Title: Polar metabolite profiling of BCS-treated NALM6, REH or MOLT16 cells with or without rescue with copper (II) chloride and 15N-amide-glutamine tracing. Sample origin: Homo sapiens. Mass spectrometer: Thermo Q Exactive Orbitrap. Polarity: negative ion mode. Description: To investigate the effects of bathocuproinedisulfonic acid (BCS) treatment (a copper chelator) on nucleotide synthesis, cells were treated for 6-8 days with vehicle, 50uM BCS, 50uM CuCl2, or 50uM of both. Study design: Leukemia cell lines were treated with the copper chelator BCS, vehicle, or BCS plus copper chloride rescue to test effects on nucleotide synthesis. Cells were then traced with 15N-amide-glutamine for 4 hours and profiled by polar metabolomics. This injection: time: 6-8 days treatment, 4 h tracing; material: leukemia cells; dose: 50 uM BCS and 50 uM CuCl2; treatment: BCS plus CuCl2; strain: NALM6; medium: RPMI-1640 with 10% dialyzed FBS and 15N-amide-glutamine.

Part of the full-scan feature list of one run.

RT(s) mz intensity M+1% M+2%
386 213.983 3.5e5 - -
387 94.981 1.2e6 - -
387 87.009 9.4e5 - -
388 391.034 2.9e6 - -
388 586.993 2.8e6 - -
388 394.761 2.2e6 - -
388 594.979 1.5e6 - -
388 321.985 1.5e6 - -
388 277.996 1.2e6 - -
388 625.950 6.5e5 - -
388 306.845 3.6e5 - -
389 319.003 5.8e5 - -
389 88.004 4.7e5 - -
389 305.979 1.8e5 - -
390 230.996 2.0e5 - -
390 153.994 1.5e6 - -
390 108.005 4.7e5 - -
390 110.026 4.6e5 - -
390 137.106 4.0e5 - -
390 170.021 3.5e5 - -
390 124.988 3.4e5 - -
390 245.040 2.6e5 - -
391 91.030 4.7e5 - -
391 394.916 4.1e5 - -
391 257.956 3.8e5 - -
391 168.014 3.0e5 - -
391 261.990 2.5e5 - -
393 184.024 1.8e5 - -
394 396.935 3.4e5 - -
394 812.921 1.8e6 - -
394 245.016 1.7e6 - -
394 217.021 9.4e5 - -
394 394.923 5.9e5 - -
394 157.125 5.3e5 - -
394 555.021 5.1e5 - -
394 139.999 4.3e5 - -
394 286.920 3.6e5 - -
394 241.975 3.1e5 - -
394 154.049 2.8e5 - -
394 115.078 2.5e5 - -
394 310.978 2.4e5 - -
394 306.962 2.4e5 - -
396 395.023 2.8e5 - -
396 258.024 1.9e5 - -
397 112.990 2.3e6 - -
397 106.997 1.2e6 - -
397 395.181 8.3e5 - -
397 383.047 4.3e5 - -
397 258.095 3.2e5 - -
397 199.992 3.1e5 - -
397 226.997 2.2e5 - -
399 394.756 1.8e6 - -
399 409.044 1.4e6 - -
399 175.026 1.2e6 - -
399 153.994 1.0e6 - -
399 395.166 1.0e6 - -
399 625.950 9.8e5 23 -
399 257.871 9.7e5 - -
399 132.058 8.8e5 - -
399 365.994 7.5e5 - -
399 776.960 7.3e5 - -
399 277.990 7.3e5 - -
399 152.986 7.2e5 - -
399 395.015 7.1e5 - -
399 107.993 6.7e5 - -
399 123.058 6.4e5 - -
399 197.978 5.5e5 - -
399 171.069 5.4e5 - -
399 293.177 5.4e5 - -
399 307.004 5.3e5 - -
399 584.977 5.0e5 - -
399 277.944 4.5e5 - -
399 372.958 4.4e5 - -
399 123.996 4.2e5 - -
399 84.333 4.0e5 - -
399 97.041 4.0e5 - -
399 82.041 3.9e5 - -
399 198.987 3.8e5 - -
399 408.046 3.7e5 - -
399 228.997 3.5e5 - -
399 394.885 3.5e5 - -
399 226.019 3.4e5 - -
399 306.843 3.4e5 - -
399 242.177 3.2e5 - -
399 98.025 3.1e5 - -
399 135.058 3.0e5 - -
399 123.988 2.7e5 - -
399 197.914 2.5e5 - -
399 82.030 2.4e5 - -
399 138.970 2.2e5 - -
399 183.014 2.0e5 - -
399 114.021 1.9e5 - -
400 120.058 5.1e5 - -
400 197.482 3.3e5 - -
400 156.014 3.2e5 - -
400 199.023 2.3e5 - -
400 261.974 2.2e5 - -
402 391.034 2.0e6 - -
402 394.930 1.6e6 - -
402 395.174 1.5e6 - -
402 394.763 9.7e5 - -
402 278.984 7.2e5 - -
402 258.092 7.1e5 - -
402 306.967 4.8e5 - -
402 257.876 4.7e5 - -
402 123.011 3.6e5 - -
402 258.004 2.8e5 - -
402 289.038 2.6e5 - -
402 167.989 2.5e5 - -
402 258.999 2.0e5 - -
402 233.156 1.9e5 - -
403 99.009 2.3e6 - -
403 257.870 3.6e5 - -
403 246.024 3.4e5 - -
405 106.997 1.3e6 - -
405 394.763 1.1e6 - -
405 382.967 5.2e5 - -
405 584.977 4.6e5 - -
405 71.014 4.3e5 - -
405 316.040 4.3e5 - -
405 83.014 4.2e5 - -
405 349.015 2.4e5 - -
406 396.178 2.2e5 - -
406 115.078 3.6e5 - -
406 234.035 3.2e5 - -
406 259.971 2.2e5 - -
408 273.006 4.5e5 - -
409 394.753 6.1e5 - -
409 109.042 1.3e6 - -
409 184.962 7.8e5 - -
409 121.031 7.4e5 - -
409 91.030 4.7e5 - -
409 82.041 4.5e5 - -
409 148.053 3.6e5 - -
409 257.964 3.2e5 - -
409 74.025 3.0e5 - -
409 199.992 2.7e5 - -
409 135.058 2.5e5 - -
409 137.037 2.4e5 - -
409 153.990 1.9e5 - -
409 86.025 1.9e5 - -
409 139.987 1.8e5 - -
409 126.021 1.7e5 - -
410 426.938 2.5e6 - -
410 274.001 9.2e5 - -
410 257.971 8.7e5 - -
410 395.946 5.7e5 - -
410 258.978 5.5e5 - -
410 258.094 2.8e5 - -
410 277.944 2.7e5 - -
411 394.987 1.1e6 - -
411 83.025 1.1e6 - -
411 106.042 8.4e5 - -
411 120.058 5.6e5 - -
411 107.038 3.7e5 - -
411 130.024 3.6e5 - -
411 97.041 3.6e5 - -
411 121.054 3.5e5 - -
411 165.998 3.3e5 - -
411 136.053 3.3e5 - -
411 124.053 3.1e5 - -
411 98.025 2.7e5 - -
411 171.069 2.1e5 - -
411 119.037 2.0e5 - -
411 130.016 2.0e5 - -
411 95.025 2.0e5 - -
411 369.002 1.8e5 - -
412 395.940 4.9e5 - -
412 396.935 2.7e5 - -
412 586.993 1.7e6 21 -
412 391.034 1.5e6 - -
412 395.171 1.4e6 15 -
412 151.982 9.5e5 - -
412 246.024 8.5e5 - -
412 394.765 6.6e5 - -
412 409.044 6.3e5 - -
412 584.977 6.3e5 20 -
412 594.979 5.9e5 - -
412 316.040 5.1e5 - -
412 321.985 4.9e5 - -
412 108.005 4.3e5 - -
412 390.038 4.0e5 - -
412 372.958 3.6e5 - -
412 458.905 2.9e5 - -
412 123.010 2.8e5 - -
412 163.026 2.2e5 - -
412 82.030 2.2e5 - -
412 289.038 2.1e5 - -
412 294.994 2.0e5 - -
412 261.011 2.0e5 - -
412 243.990 1.9e5 - -
412 258.024 1.8e5 - -
412 396.002 1.7e5 - -
415 112.990 8.7e5 - -
415 99.020 2.1e5 - -
417 273.977 2.4e6 - -
417 89.025 2.3e6 - -
417 274.000 9.5e5 - -
417 277.975 2.1e5 - -
417 379.006 1.9e5 - -
